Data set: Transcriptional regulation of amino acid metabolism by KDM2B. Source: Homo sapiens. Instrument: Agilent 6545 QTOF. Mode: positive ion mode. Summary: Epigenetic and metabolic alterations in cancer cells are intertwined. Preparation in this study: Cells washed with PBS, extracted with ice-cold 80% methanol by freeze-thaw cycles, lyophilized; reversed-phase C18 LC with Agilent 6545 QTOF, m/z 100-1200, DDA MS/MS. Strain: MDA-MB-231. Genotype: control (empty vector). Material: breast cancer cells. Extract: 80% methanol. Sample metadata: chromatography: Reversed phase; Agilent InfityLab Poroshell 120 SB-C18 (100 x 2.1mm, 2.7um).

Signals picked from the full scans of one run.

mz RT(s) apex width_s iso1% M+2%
245.113 117 2.0e5 8 - -
262.001 117 1.9e5 7 - -
137.071 117 1.8e5 11 - -
229.974 118 8.1e5 7 - -
265.084 118 6.9e5 5 - -
410.115 118 4.9e5 3 - -
155.081 118 4.6e5 4 - -
359.017 118 4.5e5 4 - -
168.005 118 4.2e5 3 - -
303.055 118 3.7e5 5 - -
343.044 118 2.8e5 5 - -
274.972 118 2.7e5 7 - -
379.127 118 2.7e5 5 - -
539.159 118 2.6e5 3 - -
125.071 118 2.4e5 5 - -
217.118 118 2.3e5 8 - -
201.123 118 2.2e5 12 - -
404.014 118 2.0e5 5 - -
689.958 118 1.9e5 6 - -
246.028 118 1.8e5 8 - -
97.731 118 1.8e5 3 - -
312.067 118 8.5e5 4 - -
797.245 118 5.7e5 3 35 -
198.208 118 4.6e5 47 - -
232.012 118 3.1e5 7 - -
348.070 118 3.1e5 8 - -
246.144 118 2.4e5 5 - -
420.197 118 2.2e5 6 - -
358.009 118 2.0e5 5 - -
409.138 118 2.0e5 5 - -
390.034 118 1.7e5 5 - -
260.993 119 8.7e5 7 - -
327.007 120 2.6e5 31 - -
291.118 120 1.8e5 4 - -
184.058 120 1.1e6 3 - -
250.038 120 8.0e5 6 9 -
426.095 120 7.0e5 9 - -
437.132 120 2.8e5 4 - -
120.065 121 1.4e6 33 - -
446.083 121 1.2e6 9 - -
487.115 121 9.0e5 5 18 9
208.063 121 3.5e5 4 - -
178.086 121 2.8e5 6 - -
207.134 121 2.4e5 4 - -
89.079 121 2.1e5 29 - -
181.987 122 6.8e5 23 - -
247.092 122 2.2e5 3 - -
323.090 123 7.2e5 6 - -
181.052 123 5.9e5 4 - -
205.063 123 1.6e5 3 - -
297.107 123 3.9e5 4 - -
319.113 123 2.8e5 3 - -
139.086 123 1.9e5 113 - -
602.185 123 1.7e5 6 - -
326.056 124 3.3e5 6 32 -
248.149 124 3.0e5 5 - -
234.034 124 1.8e5 6 - -
102.055 125 1.6e6 4 - -
322.106 125 4.5e5 3 - -
184.073 125 4.1e5 8 - -
666.071 125 3.0e5 5 - -
304.150 125 2.6e5 3 - -
919.233 125 2.4e5 3 64 -
420.588 125 2.3e5 4 42 -
310.086 125 2.0e5 6 - -
639.615 125 1.9e5 3 58 -
417.092 125 1.6e5 6 - -
635.139 125 1.1e6 6 25 10
144.065 125 8.3e5 14 - -
230.186 125 7.9e5 4 9 -
338.101 125 5.5e5 6 - -
288.988 125 4.9e5 6 - -
340.080 125 3.9e5 4 - -
289.996 125 3.3e5 6 - -
667.076 125 3.2e5 5 26 35
802.221 125 2.6e5 3 23 -
276.118 125 2.5e5 5 - -
587.036 125 1.9e5 6 35 -
275.008 125 1.9e5 6 - -
484.116 125 1.8e5 3 - -
432.045 125 1.7e5 4 - -
324.086 125 1.7e5 3 - -
333.537 125 1.7e5 6 - -
204.086 125 1.6e5 6 - -
291.118 125 1.6e5 10 - -
306.130 125 1.6e5 6 - -
251.123 126 4.3e5 7 - -
429.118 126 3.7e5 3 39 -
290.133 126 3.3e5 5 - -
334.043 126 3.3e5 6 33 -
335.042 126 1.8e5 6 30 -
315.080 126 1.8e5 6 - -
153.040 127 5.8e5 5 - -
277.138 127 2.5e5 4 - -
386.099 127 1.8e5 5 - -
210.042 128 1.3e6 5 8 -
303.184 128 1.2e6 8 13 -
269.160 128 2.4e5 4 - -
221.095 128 2.0e5 3 - -
237.090 128 1.9e5 4 - -
533.121 129 5.2e5 3 - -
205.118 129 3.2e5 4 - -
264.071 129 2.5e5 4 - -
162.076 129 6.9e5 5 - -
277.085 129 5.4e5 3 - -
295.095 129 5.3e5 5 11 -
104.107 129 4.9e5 41 - -
339.102 129 4.5e5 4 - -
301.051 129 4.3e5 4 - -
276.071 129 3.3e5 5 - -
367.135 129 3.3e5 3 - -
360.032 129 3.2e5 6 - -
318.165 129 3.1e5 5 - -
304.066 130 1.3e6 5 - -
102.128 130 1.2e6 28 - -
665.128 130 9.0e5 5 28 -
660.173 130 7.0e5 3 29 6
248.031 130 6.7e5 5 - -
437.132 130 5.8e5 5 20 -
194.117 130 4.2e5 32 - -
420.993 130 3.8e5 4 - -
286.055 130 2.7e5 5 - -
280.057 130 2.5e5 5 - -
258.060 130 2.2e5 5 - -
207.134 130 1.7e5 3 - -
279.100 131 1.9e5 7 - -
413.417 132 1.0e6 117 - -
824.219 132 2.9e5 3 36 -
556.062 132 2.0e5 3 48 -
121.065 132 1.2e6 5 - -
185.164 132 9.9e5 6 - -
227.138 132 4.6e5 6 - -
107.049 132 4.2e5 6 - -
689.077 132 3.3e5 4 21 -
109.065 132 3.0e5 6 - -
241.154 132 2.9e5 29 - -
586.155 132 2.4e5 8 - -
335.096 132 2.2e5 5 - -
213.123 132 2.1e5 9 - -
385.136 133 5.0e5 4 16 -
282.005 133 4.9e5 6 - -
266.033 133 4.8e5 5 - -
313.023 133 4.2e5 6 16 -
401.155 133 3.1e5 5 26 -
462.071 133 2.6e5 4 - -
284.006 133 2.1e5 6 - -
361.139 133 1.9e5 5 - -
226.044 134 2.3e5 7 - -
220.081 134 4.0e5 6 - -
477.147 134 4.0e5 4 28 -
221.091 134 2.8e5 4 - -
113.060 134 1.8e5 4 - -
326.123 134 1.7e5 8 - -
327.079 135 8.7e5 6 12 -
208.063 135 5.0e5 6 - -
189.123 135 3.3e5 5 - -
222.079 135 2.9e5 4 - -
172.977 135 2.5e5 8 - -
318.055 135 1.7e5 4 - -
148.060 136 7.2e5 5 - -
262.037 136 4.5e5 6 16 -
90.948 136 2.2e5 9 - -
253.085 136 2.5e5 4 - -
235.128 136 2.0e5 3 - -
247.128 137 6.6e5 4 10 -
260.160 137 3.8e5 4 13 -
350.155 137 2.8e5 4 19 -
175.985 137 2.2e5 27 - -
193.986 137 1.8e5 6 - -
523.997 138 3.0e5 97 - -
246.144 138 2.6e5 4 - -
464.373 138 2.1e5 41 28 -
366.132 139 5.7e5 4 14 -
405.144 139 5.4e5 4 13 -
339.104 139 3.6e5 8 - -
84.960 139 3.0e5 746 - -
184.073 139 2.5e5 26 - -
360.083 139 1.7e5 7 - -
194.066 140 5.2e5 3 17 -
233.149 140 2.6e5 4 - -
352.116 140 2.3e5 6 15 -
201.065 141 8.7e5 6 16 -
407.110 141 6.8e5 5 14 5
775.211 141 3.0e5 6 32 13
383.112 141 2.6e5 6 15 -
170.567 141 2.3e5 4 - -
177.123 141 1.1e6 5 7 -
401.123 141 1.1e6 6 16 4
114.055 141 8.6e5 6 - -
86.060 141 4.2e5 15 - -
260.196 141 3.0e5 4 - -
154.047 142 1.2e6 4 - -
259.092 142 3.1e5 5 - -
158.081 143 3.6e5 6 - -
173.028 143 2.7e5 8 - -
149.012 143 1.9e5 16 - -
191.000 144 1.7e5 3 - -
233.113 145 4.6e5 4 - -
437.132 145 3.1e5 6 - -
219.133 145 3.0e5 5 - -
